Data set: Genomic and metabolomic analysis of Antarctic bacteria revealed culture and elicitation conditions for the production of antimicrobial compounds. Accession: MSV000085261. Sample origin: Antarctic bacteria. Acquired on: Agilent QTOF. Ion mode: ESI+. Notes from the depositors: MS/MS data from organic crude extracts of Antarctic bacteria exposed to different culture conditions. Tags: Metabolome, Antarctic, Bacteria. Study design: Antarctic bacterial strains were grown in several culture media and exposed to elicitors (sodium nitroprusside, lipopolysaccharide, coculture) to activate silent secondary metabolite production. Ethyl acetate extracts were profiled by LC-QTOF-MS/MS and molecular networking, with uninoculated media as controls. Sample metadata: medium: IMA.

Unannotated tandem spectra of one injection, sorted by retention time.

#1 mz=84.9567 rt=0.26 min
55.934 (100) 56.942 (19) 69.934 (11)

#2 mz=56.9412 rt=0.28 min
55.933 (100) 56.935 (5)

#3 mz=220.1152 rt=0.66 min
56.013 (100) 56.964 (87) 77.037 (60) 51.022 (51) 51.942 (37)
80.026 (36) 80.043 (29) 205.966 (26) 53.041 (24) 53.009 (24)
65.038 (19) 67.027 (16) 93.986 (16) 118.060 (13)

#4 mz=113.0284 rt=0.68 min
55.933 (100) 68.975 (27) 69.941 (18) 50.012 (17) 56.934 (13)
54.029 (7) 57.937 (6) 61.989 (5) 59.928 (4)

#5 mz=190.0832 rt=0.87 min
77.024 (100) 51.013 (49) 52.010 (19) 102.026 (15) 56.951 (14)
101.017 (11) 55.923 (9) 78.018 (9) 63.011 (8) 80.035 (8)
129.025 (7) 55.970 (6) 65.028 (6) 64.959 (5) 75.009 (5)
68.045 (5) 117.033 (5) 108.884 (5) 64.004 (4) 103.036 (4)
63.930 (4)

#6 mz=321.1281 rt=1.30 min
130.028 (100) 77.019 (43) 81.019 (37) 124.038 (30) 106.040 (29)
144.032 (29) 213.036 (24) 172.024 (23) 125.931 (21) 118.028 (16)
115.021 (15) 198.004 (13) 80.024 (13) 245.023 (13) 117.028 (13)
115.005 (11) 57.919 (11) 165.022 (11) 91.027 (10) 67.001 (8)
51.928 (7) 120.046 (6)

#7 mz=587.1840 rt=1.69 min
120.082 (100) 86.093 (93) 115.051 (87) 136.073 (75) 244.079 (71)
147.063 (58) 144.079 (51) 140.065 (50) 351.183 (50) 242.148 (49)
253.051 (47) 325.127 (47) 101.095 (47) 517.628 (45) 72.078 (45)
73.028 (44) 118.063 (43) 121.062 (42) 131.045 (40) 167.092 (40)
413.196 (39) 141.062 (39)

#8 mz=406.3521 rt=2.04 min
70.058 (100) 57.064 (85) 88.066 (22) 123.990 (13) 58.069 (13)
58.057 (12) 72.073 (11) 55.048 (10) 71.060 (9) 103.040 (6)
81.060 (6) 56.045 (6) 102.077 (6) 86.094 (5) 69.063 (5)
77.033 (5)

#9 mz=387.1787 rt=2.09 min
105.088 (100) 79.068 (50) 77.051 (49) 103.072 (28) 106.091 (15)
91.069 (6) 78.057 (5)

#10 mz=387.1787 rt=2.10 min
105.087 (100) 77.052 (52) 79.067 (36) 103.072 (22) 106.092 (7)
91.069 (7) 80.071 (5) 78.055 (4)

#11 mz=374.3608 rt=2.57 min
70.077 (100) 57.080 (45) 55.063 (15) 58.077 (14) 168.111 (13)
88.089 (13) 105.087 (11) 184.130 (10) 74.058 (8) 221.146 (8)
167.098 (8) 56.058 (7) 195.117 (6) 107.077 (6) 69.080 (6)
183.119 (6) 62.071 (6) 71.083 (6) 119.082 (6) 143.082 (5)
96.092 (5) 83.097 (5)

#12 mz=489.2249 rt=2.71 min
105.070 (100) 79.053 (14) 106.072 (13) 77.038 (12) 91.054 (8)
103.054 (5)

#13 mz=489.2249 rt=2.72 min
105.069 (100) 77.037 (20) 79.053 (19) 106.073 (11) 103.054 (11)
91.052 (10) 119.048 (7)

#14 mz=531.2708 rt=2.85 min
119.085 (100) 91.053 (19) 120.088 (12) 105.068 (7) 133.064 (7)
117.067 (6) 103.052 (6) 77.038 (5) 104.061 (5) 57.069 (5)

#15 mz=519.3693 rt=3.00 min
57.070 (100) 250.060 (83) 156.021 (22) 174.030 (16) 91.052 (11)
77.038 (9) 147.114 (9) 215.024 (9) 251.061 (6) 120.084 (5)
166.059 (5)

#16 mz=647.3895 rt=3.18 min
57.069 (100) 114.092 (63) 105.064 (32) 69.032 (23) 106.069 (21)
119.084 (21) 88.017 (18) 83.056 (18) 345.155 (16) 76.030 (15)
111.114 (15) 292.115 (15) 403.019 (14) 338.130 (12) 147.060 (12)
285.053 (10) 265.123 (8) 614.437 (6) 402.831 (4)

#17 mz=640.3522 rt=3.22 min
128.106 (100) 57.069 (25) 129.108 (11)

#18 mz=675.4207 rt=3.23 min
99.043 (100) 119.085 (71) 133.098 (64) 69.033 (46) 429.004 (45)
117.088 (41) 135.083 (35) 675.412 (30) 87.041 (30) 69.067 (30)
107.085 (29) 55.055 (26) 83.054 (26) 176.131 (20) 237.095 (19)
559.487 (18) 295.188 (16) 315.091 (15) 85.025 (13) 73.024 (11)
220.092 (10) 550.895 (9)

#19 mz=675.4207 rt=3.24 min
69.033 (100) 91.053 (50) 72.079 (41) 105.065 (41) 394.214 (36)
119.088 (32) 328.085 (31) 185.122 (30) 95.080 (28) 160.114 (22)
85.028 (19) 133.067 (15) 135.077 (14) 464.291 (12) 133.099 (8)
517.203 (5)

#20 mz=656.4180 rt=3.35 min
57.069 (100) 387.111 (86) 293.072 (79) 388.110 (25) 91.052 (16)
58.072 (12) 311.081 (11) 294.067 (11) 443.169 (8) 444.184 (8)
147.118 (6) 217.037 (6) 294.088 (5) 148.116 (5) 349.131 (5)
389.112 (5) 275.054 (4) 350.133 (4) 233.029 (4) 312.074 (4)

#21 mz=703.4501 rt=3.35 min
107.084 (100) 53.035 (73) 85.025 (70) 133.063 (54) 57.036 (48)
438.191 (43) 111.045 (39) 135.076 (39) 285.102 (36) 703.451 (35)
105.067 (29) 69.072 (25) 119.084 (23) 494.427 (23) 439.198 (20)
161.100 (20) 59.030 (19) 464.397 (18) 71.084 (17) 127.069 (17)
91.051 (17) 289.013 (15)

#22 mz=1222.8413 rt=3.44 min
97.098 (100) 219.172 (91) 91.053 (81) 219.187 (68) 563.209 (62)
1098.762 (54) 675.341 (53) 563.231 (52) 843.511 (51) 281.198 (49)
163.107 (48) 229.182 (47) 220.181 (43) 731.417 (39) 217.148 (38)
416.181 (38) 619.281 (38) 984.693 (35) 528.286 (34) 426.837 (34)
725.949 (33) 231.096 (32)
